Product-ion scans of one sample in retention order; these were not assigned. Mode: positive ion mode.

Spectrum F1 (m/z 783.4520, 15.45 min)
263.192;100 | 137.122;71 | 783.446;37 | 123.149;36 | 179.154;33 | 331.207;32 | 109.140;31 | 721.445;29 | 149.155;27 | 153.111;26

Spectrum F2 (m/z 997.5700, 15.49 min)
965.541;100 | 903.540;74 | 935.567;50 | 997.566;36 | 757.447;6 | 775.458;3

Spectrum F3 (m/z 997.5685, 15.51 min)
965.540;100 | 903.541;85 | 935.565;53 | 997.567;34 | 757.446;5 | 775.460;4 | 819.447;3

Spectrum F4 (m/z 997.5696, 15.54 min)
965.539;100 | 903.539;67 | 935.565;48 | 997.567;41 | 921.550;8 | 757.449;4 | 775.457;3

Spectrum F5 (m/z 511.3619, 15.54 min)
225.127;100 | 511.360;46 | 251.137;45 | 187.121;39 | 227.142;32 | 149.190;21 | 307.189;14 | 197.140;10 | 161.186;10 | 203.219;9

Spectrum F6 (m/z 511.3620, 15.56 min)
225.127;100 | 511.359;47 | 251.136;45 | 187.121;44 | 227.142;29 | 149.191;16 | 197.139;11 | 307.188;8 | 161.186;7 | 223.147;6

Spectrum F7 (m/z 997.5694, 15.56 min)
965.538;100 | 903.537;69 | 935.564;49 | 997.566;39 | 757.449;4

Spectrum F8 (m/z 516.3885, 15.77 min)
516.385;100 | 212.146;25 | 156.136;20 | 498.377;18 | 172.126;17 | 196.154;13 | 174.141;11 | 226.158;9 | 182.144;6 | 208.152;5

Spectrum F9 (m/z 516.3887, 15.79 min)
516.386;100 | 156.136;22 | 212.146;20 | 498.376;19 | 210.167;15 | 172.126;13 | 196.154;10 | 174.140;9 | 226.158;9 | 265.090;4

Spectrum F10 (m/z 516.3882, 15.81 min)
516.386;100 | 498.377;27 | 156.137;26 | 210.167;19 | 172.126;13 | 364.278;9 | 226.160;8 | 182.143;6 | 168.134;5 | 265.090;5

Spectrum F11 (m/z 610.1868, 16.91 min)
355.085;100 | 610.184;80 | 221.121;60 | 267.027;51 | 281.077;49 | 285.034;45 | 147.125;43 | 149.103;37 | 299.085;36 | 239.128;30

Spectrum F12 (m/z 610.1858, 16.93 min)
355.085;100 | 610.184;81 | 221.121;53 | 267.027;49 | 281.077;43 | 285.035;41 | 147.125;33 | 299.084;30 | 239.128;29 | 149.103;27

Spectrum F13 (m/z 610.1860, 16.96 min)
355.085;100 | 610.183;82 | 221.121;58 | 267.027;48 | 281.077;41 | 285.034;38 | 147.124;37 | 299.085;29 | 149.103;27 | 239.128;25

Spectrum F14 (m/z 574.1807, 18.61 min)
232.096;100 | 365.119;54 | 203.094;19 | 574.179;4

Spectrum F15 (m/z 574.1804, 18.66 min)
232.096;100 | 365.119;56 | 203.094;17 | 574.176;4

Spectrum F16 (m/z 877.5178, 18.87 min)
299.281;100 | 313.294;68 | 327.308;65 | 859.507;10 | 877.521;10

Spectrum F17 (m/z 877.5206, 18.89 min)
299.281;100 | 313.294;72 | 327.309;67 | 859.505;10

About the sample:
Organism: Streptomyces sp.
Sample: method: positive mode LC-MS/MS; strain: SCSIO 001680 (strain 63); material: culture supernatant and cell pellet extract; time: 12 days; medium: R5A
Dataset: Streptomyces sp. SCSIO 001680 associated with nudibranch
